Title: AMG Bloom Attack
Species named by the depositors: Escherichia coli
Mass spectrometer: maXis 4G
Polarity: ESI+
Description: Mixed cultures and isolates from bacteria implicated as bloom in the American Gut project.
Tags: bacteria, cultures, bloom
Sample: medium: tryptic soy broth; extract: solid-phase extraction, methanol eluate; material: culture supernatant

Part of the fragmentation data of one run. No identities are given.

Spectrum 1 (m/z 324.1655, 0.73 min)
84.083:888 86.099:1012 110.071:1705
112.088:1422 120.082:3525 122.072:1127
130.066:2313 141.104:980 164.093:3361
177.103:1229 178.095:1181 183.149:2269
195.087:2380 200.152:2578 201.086:914
210.091:8598 213.089:1521 229.157:2925
269.161:3750 272.138:9999 292.168:5258
301.166:1763

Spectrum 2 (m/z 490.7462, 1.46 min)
84.045:293 84.081:363 86.096:201
110.071:906 116.070:1345 120.080:323
129.103:914 217.133:220 244.129:532
245.131:393 261.123:326 303.156:219
341.181:464 360.688:9999 361.190:4060
361.691:951 488.253:370

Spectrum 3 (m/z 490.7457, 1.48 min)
84.044:204 84.080:276 110.071:876
116.071:1335 120.080:269 129.102:824
176.118:242 217.133:341 244.130:550
245.130:485 261.123:329 341.183:361
360.688:9999 361.190:4216 361.689:859
488.252:357

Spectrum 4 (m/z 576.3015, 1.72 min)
110.071:3022 120.080:904 155.093:2099
207.125:785 217.120:3117 226.121:635
235.119:1367 245.128:1102 249.098:842
266.124:1966 314.172:9999 315.174:1614
331.161:1209 363.179:1520 405.723:584
419.721:2617 420.222:1291 428.217:1421
468.247:1286 500.237:588 573.316:720
576.300:5009

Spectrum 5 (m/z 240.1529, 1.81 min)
83.057:468 84.078:751 86.096:9999
93.046:511 110.072:4960 138.065:773
145.083:533 156.077:446 159.099:435
160.096:381 161.090:370 163.094:490
166.063:3264 167.056:533 169.032:413
178.134:424 213.170:500 223.156:740
229.154:1001 234.124:1763 235.119:2883
240.154:1131

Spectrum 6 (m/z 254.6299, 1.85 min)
84.044:6782 84.082:1849 85.049:925
86.096:4516 90.057:1180 110.071:9999
111.075:1327 120.077:1582 132.071:764
136.088:1113 141.064:1086 143.120:1019
156.077:1113 158.119:1703 166.056:1019
180.101:858 209.103:1394 209.126:751
210.108:898 212.112:818 227.113:3698
251.150:978

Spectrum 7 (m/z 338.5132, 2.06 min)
84.080:3032 104.053:963 110.071:6772
115.086:492 120.080:1200 129.102:2030
130.087:1140 147.113:2075 184.108:920
198.106:851 217.133:1355 226.128:2666
226.153:976 240.126:1813 244.166:9999
245.129:889 245.167:1040 248.151:503
266.162:966 274.153:1351 298.155:1117
312.152:1421

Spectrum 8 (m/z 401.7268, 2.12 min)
84.080:3767 129.102:1579 130.049:1146
136.076:1869 147.076:2734 155.117:482
181.133:624 182.130:384 183.149:625
200.139:460 227.102:1440 233.129:612
244.129:9999 245.132:1219 261.125:1056
266.168:381 271.214:424 281.198:817
282.182:433 299.208:2413 338.849:573
396.261:974

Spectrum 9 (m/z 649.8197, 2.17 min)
110.071:932 155.093:632 166.062:604
176.082:548 193.108:765 207.124:690
217.118:3779 221.103:2289 235.119:1691
266.124:929 285.102:2169 310.142:886
314.172:9999 315.174:1710 349.163:1122
363.178:977 413.161:1669 493.239:2037
493.738:1018 541.765:1367 542.267:856
649.820:8969

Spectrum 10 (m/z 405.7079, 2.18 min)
84.043:429 84.079:620 91.053:768
101.069:340 119.048:890 120.079:539
129.101:1293 130.050:536 136.074:9999
137.078:1004 147.043:1135 147.075:1083
181.095:1335 227.102:428 239.148:402
240.133:322 244.127:4399 245.130:634
257.159:296 292.128:579 391.193:684
405.707:442

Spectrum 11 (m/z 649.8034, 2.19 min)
110.068:1072 166.057:634 193.103:926
207.119:642 217.113:3718 221.098:2201
235.114:1265 266.118:986 285.095:1969
310.134:781 314.163:9999 315.167:1532
349.154:926 363.169:1042 388.160:695
413.151:1302 459.234:557 493.227:2170
493.727:992 541.750:1290 542.251:845
649.803:7426

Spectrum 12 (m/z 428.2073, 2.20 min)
84.042:3278 84.078:1589 86.094:4875
101.068:2495 104.049:1671 110.068:6318
166.058:2536 183.145:3667 200.097:2225
211.138:2268 215.133:2505 217.113:4235
218.109:5244 235.111:1770 269.100:4912
296.152:1828 314.164:2085 339.194:2032
363.167:1582 380.161:9999 380.663:4260
397.152:1753

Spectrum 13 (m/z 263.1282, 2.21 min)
84.075:246 86.092:365 103.050:626
110.065:214 116.065:7338 117.069:691
120.075:9999 121.079:838 263.127:2135

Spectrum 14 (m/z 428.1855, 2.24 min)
84.038:2481 86.090:2651 101.063:2401
104.045:1291 110.063:5981 155.081:1394
166.049:1888 183.136:2319 207.109:1175
211.128:1340 217.102:5571 235.101:1299
252.062:1247 266.104:1658 269.087:4960
296.139:2361 314.148:2285 316.163:1376
363.151:1640 380.144:9999 381.144:1191
397.137:1970

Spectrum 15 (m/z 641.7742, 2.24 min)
84.038:591 101.063:571 110.063:1548
155.080:791 166.049:1132 207.108:695
217.102:4096 235.102:1930 241.095:824
252.062:890 266.105:1105 269.087:3979
314.148:9999 315.152:1753 363.150:1080
380.142:627 397.136:2619 485.203:1968
485.705:1001 533.725:1385 534.228:826
641.774:7099

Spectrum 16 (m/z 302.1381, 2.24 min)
84.038:6572 86.090:5327 101.062:765
115.078:828 120.071:881 129.094:1110
130.040:6396 136.065:6742 147.065:1749
157.122:1141 159.080:1597 169.121:3423
183.100:973 185.115:803 197.114:9999
198.115:890 215.112:2199 227.085:3532
233.112:3166 244.112:7055 261.104:3069
287.116:1161

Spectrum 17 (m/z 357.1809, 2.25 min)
84.036:6371 84.073:4636 86.089:9999
101.062:1013 102.045:2739 115.076:2541
129.090:9106 130.038:2447 148.047:7284
181.117:815 183.132:1174 198.106:1147
210.142:968 213.128:2196 226.099:7455
227.099:762 227.125:1197 228.151:1610
261.122:1400 322.148:912 339.172:3186
342.221:1561

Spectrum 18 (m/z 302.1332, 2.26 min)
84.036:3396 84.073:2727 86.088:9999
116.059:2004 127.111:1915 129.089:1194
130.037:3327 130.074:749 136.063:4043
141.090:689 147.063:935 157.118:1077
159.077:713 169.117:1428 183.096:2822
187.091:2007 189.104:726 197.111:4899
227.082:2085 233.109:1625 244.106:3703
261.100:1391

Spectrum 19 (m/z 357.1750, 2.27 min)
84.035:4929 84.071:3899 86.087:9999
102.044:2607 115.074:1598 129.088:8212
130.036:2607 148.044:7655 183.130:878
198.103:1377 210.138:886 213.124:1863
226.095:7206 227.099:1006 227.120:1539
228.146:1733 261.117:1817 322.142:754
325.188:805 339.167:3137 340.167:805
342.214:1539

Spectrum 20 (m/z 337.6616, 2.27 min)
84.071:6176 86.086:1086 91.045:561
110.058:890 116.058:9999 117.061:868
120.068:2406 121.072:487 129.088:2651
136.061:4970 137.063:684 155.099:665
181.114:1471 183.096:551 183.129:708
200.120:520 233.103:861 233.139:498
244.138:889 261.095:622 282.157:546
299.176:3374

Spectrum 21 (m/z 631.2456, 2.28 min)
112.073:460 129.086:219 140.064:171
147.058:178 183.101:1193 185.070:223
200.126:246 203.077:184 212.077:177
213.061:450 227.085:1176 229.126:1081
244.099:520 255.077:1058 272.102:1058
273.103:155 358.110:249 375.134:288
430.159:184 518.176:312 614.222:215
631.246:9999

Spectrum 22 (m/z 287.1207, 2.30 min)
86.084:241 112.071:1330 113.054:586
116.054:9999 117.058:537 120.063:1273
127.068:1316 140.061:229 142.077:3320
155.060:703 156.072:482 157.087:348
169.085:1036 186.109:1846 197.076:721
214.100:7006 215.102:646 217.104:321

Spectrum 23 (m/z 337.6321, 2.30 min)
84.032:846 115.070:277 130.031:1938
136.056:1321 143.098:7426 144.100:408
147.056:2073 171.089:1629 227.071:1300
233.096:1937 234.099:260 244.095:9999
245.098:1012 261.087:1517 262.090:209
268.128:518

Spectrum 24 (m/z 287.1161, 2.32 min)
86.084:522 111.073:290 112.069:1466
113.053:333 115.068:245 116.052:9999
117.055:678 120.061:1712 127.066:1302
140.059:272 142.075:4177 152.061:246
154.074:264 155.058:808 156.067:539
157.086:536 169.082:1148 186.105:1776
197.072:791 214.096:6601 215.100:635
217.102:284

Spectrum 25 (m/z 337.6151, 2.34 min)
84.028:576 86.080:320 110.049:331
115.065:315 116.048:302 120.058:1720
129.077:383 130.025:1609 136.050:983
143.090:9999 144.093:639 147.048:1632
159.061:312 166.055:965 171.080:2473
172.083:328 227.059:1023 233.085:1622
244.083:7900 245.087:741 261.075:1159
268.114:434

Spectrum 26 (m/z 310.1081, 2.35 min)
84.065:1662 86.080:282 101.087:205
104.033:8241 105.035:265 106.028:469
116.048:281 120.058:1455 129.077:1216
130.062:916 147.085:1832 199.079:300
201.068:217 217.092:1490 218.096:213
226.112:935 244.119:9999 245.087:1165
286.111:855 300.116:219 310.104:240

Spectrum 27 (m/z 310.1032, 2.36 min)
84.064:1765 101.087:202 104.031:7782
105.033:410 106.027:286 116.046:468
120.056:1844 121.057:208 129.075:1196
130.060:914 147.083:1837 199.076:377
201.063:265 217.089:1701 226.109:916
244.115:9999 245.083:1059 286.105:704

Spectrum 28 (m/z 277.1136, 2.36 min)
84.027:3501 84.064:538 86.078:9999
87.081:468 101.050:349 102.034:304
115.062:479 120.055:818 129.074:386
130.022:2215 147.046:1343 166.052:565
169.099:1256 181.095:345 183.111:1876
190.101:525 197.089:1030 211.101:5663
215.094:358 227.056:1556 244.079:3615
245.084:382

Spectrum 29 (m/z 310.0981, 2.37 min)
84.062:1842 86.075:602 104.029:8608
105.030:510 106.024:395 116.043:1269
120.054:2179 129.073:1864 130.058:904
147.079:2010 199.072:409 217.085:1927
226.104:1017 238.077:676 244.111:9999
245.076:1218 245.095:1058 245.113:1207
251.065:434 279.055:550 286.103:835
310.099:434

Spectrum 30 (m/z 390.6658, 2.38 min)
84.025:415 84.062:4379 86.076:1503
120.054:537 128.077:535 129.073:1543
130.020:1237 136.046:499 147.044:2741
181.093:870 183.108:2442 184.114:406
197.084:466 197.120:670 200.130:416
211.097:1039 227.053:1307 244.075:9999
245.076:1113 310.144:502 323.175:513
341.181:1506
